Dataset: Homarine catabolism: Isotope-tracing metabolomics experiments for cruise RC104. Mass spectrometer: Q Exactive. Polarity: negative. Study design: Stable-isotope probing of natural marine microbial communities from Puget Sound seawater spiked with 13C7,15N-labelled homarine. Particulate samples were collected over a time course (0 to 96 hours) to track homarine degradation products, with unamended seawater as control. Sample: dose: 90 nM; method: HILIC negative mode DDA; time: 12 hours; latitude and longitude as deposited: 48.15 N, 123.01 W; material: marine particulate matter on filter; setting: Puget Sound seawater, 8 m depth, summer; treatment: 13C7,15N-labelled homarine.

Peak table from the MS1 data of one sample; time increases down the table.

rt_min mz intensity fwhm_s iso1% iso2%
22.00 293.1759 1.4e4 19 - -
22.00 160.9351 1.3e4 13 - -
22.03 61.1147 9.8e4 9 - -
22.03 211.2803 4.7e4 10 - -
22.03 212.8727 4.7e4 13 - -
22.03 327.8630 1.4e4 18 - -
22.05 181.9581 1.3e4 20 - -
22.07 106.0478 2.2e4 23 - -
22.07 61.0022 2.1e4 44 - -
22.07 243.0997 2.1e4 14 - -
22.07 157.0107 1.9e4 57 - -
22.07 108.0271 1.7e4 10 - -
22.07 141.9653 1.6e4 49 - -
22.07 132.0298 1.4e4 27 - -
22.07 186.0665 1.3e4 20 - -
22.09 121.0283 3.7e4 58 - -
22.09 292.9234 1.4e4 22 - -
22.12 285.8779 2.8e4 44 - -
22.12 261.8911 2.7e4 40 - -
22.12 209.0675 1.7e4 13 - -
22.12 334.8801 1.5e4 60 - -
22.12 139.0614 1.5e4 10 - -
22.12 303.8762 1.3e4 9 - -
22.14 124.0140 2.0e4 41 - -
22.14 347.8590 1.8e4 9 - -
22.15 61.0168 3.3e4 7 - -
22.15 92.9661 2.3e4 6 - -
22.15 237.1240 1.4e4 6 - -
22.18 212.1312 3.9e4 129 - -
22.18 256.2361 1.9e4 43 - -
22.18 297.8856 1.6e4 28 - -
22.18 147.0190 1.5e4 28 - -
22.20 255.9006 2.2e4 40 - -
22.20 247.9116 1.4e4 10 - -
22.20 163.0504 1.4e4 12 - -
22.22 61.1147 6.2e4 16 - -
22.22 327.8630 1.8e4 17 - -
22.22 180.0406 1.7e4 31 - -
22.24 268.9204 1.6e4 9 - -
22.24 103.9977 1.6e4 30 - -
22.26 241.9069 1.6e4 11 - -
22.29 254.9189 2.2e4 70 - -
22.29 71.0125 1.5e4 6 - -
22.31 291.8686 1.9e4 19 - -
22.31 235.1210 1.6e4 28 - -
22.31 143.0703 1.4e4 27 - -
22.33 119.0477 1.6e4 43 - -
22.35 212.1235 1.6e4 51 - -
22.37 211.2803 4.0e4 29 - -
22.37 185.0825 3.6e4 16 - -
22.37 196.0622 2.4e4 62 - -
22.37 230.1042 2.1e4 18 - -
22.37 242.1043 1.8e4 16 - -
22.37 157.0860 1.4e4 12 - -
22.37 220.0833 1.4e4 12 - -
22.37 99.0268 1.3e4 11 - -
22.39 212.0258 1.8e4 61 - -
22.39 286.8885 1.7e4 62 - -
22.41 212.0187 2.7e4 5 - -
22.41 241.0839 2.0e4 58 - -
22.41 203.9284 1.6e4 18 - -
22.44 174.9402 1.4e4 9 - -
22.46 202.9178 1.8e4 58 - -
22.46 255.0997 1.7e4 31 - -
22.46 190.0808 1.3e4 12 - -
22.48 165.0183 1.4e4 16 - -
22.51 288.8864 1.9e4 9 - -
22.51 142.0611 1.7e4 12 - -
22.53 146.9649 1.6e4 32 - -
22.57 84.0442 2.6e4 14 - -
22.57 155.0353 2.0e4 56 - -
22.57 144.0193 1.6e4 19 - -
22.57 170.0461 1.4e4 12 - -
22.57 122.0541 1.3e4 12 - -
22.59 121.0282 3.9e4 17 - -
22.59 116.9583 2.8e4 44 - -
22.59 106.0477 2.0e4 17 - -
22.59 134.0542 1.4e4 10 - -
22.61 305.8740 2.1e4 10 - -
22.61 199.1696 1.7e4 30 - -
22.61 247.9115 1.6e4 9 - -
22.63 61.0161 2.1e4 13 - -
22.63 297.8852 1.5e4 13 - -
22.65 96.9960 1.5e4 19 - -
22.68 108.0321 1.7e4 21 - -
22.68 103.0288 1.3e4 5 - -
22.70 362.8549 2.2e4 12 - -
22.70 109.0758 1.8e4 15 - -
22.72 212.0938 8.2e4 27 - -
22.72 211.0620 1.6e4 43 - -
22.72 174.0413 1.3e4 19 - -
22.76 211.2803 4.0e4 21 - -
22.76 93.0274 1.8e4 18 - -
22.76 344.8515 1.7e4 34 - -
22.76 114.0548 1.7e4 42 - -
22.76 163.0697 1.5e4 19 - -
22.76 126.0661 1.3e4 23 - -
22.78 291.8868 1.4e4 17 - -
22.82 118.0078 8.8e4 300 - -
22.82 300.9045 1.9e4 152 - -
